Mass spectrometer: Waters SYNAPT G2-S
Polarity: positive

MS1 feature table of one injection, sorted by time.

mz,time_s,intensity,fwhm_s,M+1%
468.390,754,2.9e2,5,-
781.709,754,2.5e2,37,-
701.411,754,2.4e2,10,-
1128.835,754,2.3e2,11,-
855.682,755,7.4e2,63,63
900.796,755,5.4e2,17,-
842.706,755,4.2e2,26,-
841.724,755,4.0e2,26,-
817.634,755,3.3e2,19,-
879.741,755,3.0e2,29,-
231.251,755,2.7e2,31,-
760.584,755,2.7e2,13,-
876.795,755,2.5e2,19,-
598.622,755,2.3e2,14,-
700.564,755,2.2e2,7,-
775.590,755,2.0e2,7,-
808.744,756,7.7e2,10,-
493.352,756,6.0e2,9,-
893.702,756,4.4e2,35,-
746.540,756,4.1e2,36,-
871.712,756,3.9e2,8,-
773.602,756,3.7e2,32,-
785.666,756,3.5e2,14,-
814.603,757,6.6e2,15,-
787.674,757,6.6e2,33,-
715.488,757,6.5e2,10,-
815.709,757,6.5e2,18,45
816.651,757,6.4e2,55,-
1084.804,757,6.1e2,12,48
842.672,757,5.3e2,29,-
552.634,757,4.9e2,8,-
301.075,757,3.9e2,51,-
696.584,757,3.8e2,12,-
414.268,757,3.6e2,17,-
776.578,757,3.6e2,13,-
689.473,757,3.1e2,9,-
745.593,757,3.0e2,13,-
785.607,757,2.9e2,10,-
177.112,757,2.8e2,10,-
807.726,757,2.6e2,9,-
801.693,758,6.3e2,64,-
996.751,758,5.7e2,5,-
874.790,758,5.2e2,10,-
828.653,758,5.1e2,50,-
689.496,758,5.1e2,8,-
792.671,758,4.9e2,30,-
335.167,758,4.7e2,27,-
689.532,758,4.1e2,15,-
819.666,758,3.8e2,26,-
777.540,758,3.5e2,13,-
856.726,758,3.1e2,29,-
906.678,758,3.1e2,8,-
165.112,758,3.0e2,11,-
773.623,758,2.6e2,16,-
644.498,758,2.6e2,9,-
738.622,758,2.6e2,15,-
823.315,758,2.4e2,10,-
743.619,758,2.4e2,14,-
534.313,758,1.8e2,10,-
831.681,760,1.7e3,71,-
843.682,760,1.6e3,53,-
857.693,760,9.7e2,16,-
523.472,760,9.5e2,16,-
919.707,760,9.3e2,22,63
824.766,760,8.8e2,10,33
768.707,760,8.6e2,24,-
823.756,760,7.9e2,43,-
813.690,760,6.6e2,27,-
790.643,760,6.4e2,9,-
870.708,760,5.8e2,7,-
835.757,760,5.4e2,17,-
789.593,760,5.4e2,17,-
790.595,760,4.6e2,20,-
664.506,760,4.0e2,9,-
351.099,760,3.9e2,27,-
733.571,760,3.8e2,23,-
335.125,760,3.8e2,14,-
600.466,760,3.7e2,17,-
892.674,760,3.5e2,17,-
488.393,760,3.4e2,33,-
714.589,760,3.3e2,8,-
695.592,760,3.2e2,11,-
773.571,760,3.2e2,23,-
731.513,760,2.8e2,13,-
149.024,760,2.7e2,17,-
740.640,760,2.3e2,8,-
516.426,761,8.3e2,30,-
1041.785,761,7.1e2,17,-
537.487,761,6.9e2,28,-
827.652,761,5.9e2,13,-
733.526,761,5.8e2,16,68
895.702,761,5.7e2,15,-
837.773,761,5.4e2,6,-
799.677,761,5.2e2,51,-
776.621,761,4.6e2,24,-
1014.762,761,4.0e2,14,-
773.659,761,4.0e2,12,-
805.656,761,3.3e2,13,-
610.185,761,2.9e2,12,-
747.577,761,2.9e2,11,-
442.300,761,2.9e2,16,-
803.614,761,2.6e2,12,-
894.706,761,2.4e2,5,-
732.511,762,1.2e3,94,-
970.744,762,8.6e2,4,54
783.726,762,5.0e2,32,-
795.609,762,3.8e2,17,-
350.254,762,3.7e2,29,-
815.596,762,3.4e2,9,-
577.520,762,3.3e2,25,-
407.336,762,3.0e2,23,-
875.689,762,2.9e2,14,-
675.518,762,2.8e2,11,-
767.653,762,2.7e2,7,-
709.413,762,2.7e2,15,-
255.217,762,2.2e2,8,-
421.350,762,2.1e2,8,-
933.712,762,2.1e2,10,-
789.641,763,8.3e2,15,-
820.737,763,8.0e2,30,59
813.599,763,7.5e2,16,-
816.660,763,5.7e2,20,-
678.474,763,4.2e2,11,-
703.549,763,4.0e2,22,-
804.643,763,3.9e2,7,-
524.474,763,3.8e2,44,-
839.655,763,3.8e2,27,-
802.693,763,3.7e2,35,-
745.635,763,3.3e2,7,-
441.320,763,3.3e2,9,-
876.711,763,2.7e2,15,-
707.482,763,2.5e2,8,-
228.204,763,2.4e2,7,-
700.574,763,2.2e2,5,-
869.697,764,1.4e3,11,-
811.582,764,7.9e2,22,63
787.581,764,6.5e2,29,-
815.701,764,6.2e2,14,-
506.319,764,5.1e2,22,-
804.663,764,4.5e2,23,-
731.524,764,4.4e2,19,-
893.686,764,3.9e2,8,-
766.690,764,3.9e2,23,-
761.608,764,3.6e2,14,-
903.724,764,3.4e2,10,-
458.272,764,3.2e2,10,-
661.508,764,3.2e2,6,-
638.395,764,3.0e2,35,-
815.606,764,2.6e2,11,-
809.617,764,2.1e2,8,-
997.757,765,1.1e3,15,46
970.734,765,1.0e3,5,44
1040.781,765,9.5e2,14,-
834.757,765,5.3e2,33,-
801.644,765,5.2e2,17,-
863.639,765,4.8e2,23,82
842.715,765,4.6e2,38,-
870.733,765,4.6e2,25,-
785.572,765,4.3e2,18,-
739.574,765,3.7e2,44,-
771.559,765,3.5e2,17,-
859.710,765,3.4e2,11,-
771.608,765,3.0e2,17,-
151.097,765,2.9e2,14,-
897.733,765,2.7e2,14,-
681.474,765,2.7e2,8,-
815.672,765,2.6e2,17,-
308.207,765,2.2e2,10,-
686.557,766,1.0e3,8,53
827.625,766,4.7e2,5,-
766.650,766,4.0e2,29,-
484.254,766,3.7e2,31,-
885.708,766,3.4e2,7,-
1017.682,766,3.1e2,9,-
760.561,766,3.0e2,4,-
523.605,766,2.9e2,4,-
801.685,767,5.3e2,19,-
838.662,767,4.6e2,14,-
809.733,767,4.5e2,17,-
796.614,767,3.1e2,9,-
844.671,767,3.1e2,9,-
683.517,767,2.9e2,16,-
692.491,767,2.7e2,18,-
832.686,768,8.2e2,19,-
898.782,768,7.0e2,13,-
855.676,768,4.9e2,19,-
509.457,768,3.6e2,26,-
526.431,768,3.5e2,20,-
377.326,768,2.2e2,6,-
520.412,769,6.6e2,4,-
482.456,769,6.4e2,4,-
898.767,769,6.0e2,11,-
790.655,769,4.7e2,17,-
788.591,769,4.6e2,13,-
561.362,769,3.7e2,44,-
482.404,769,3.3e2,19,-
512.414,769,3.2e2,12,-
864.688,769,3.1e2,8,-
670.561,769,2.5e2,6,-
818.716,769,2.3e2,7,-
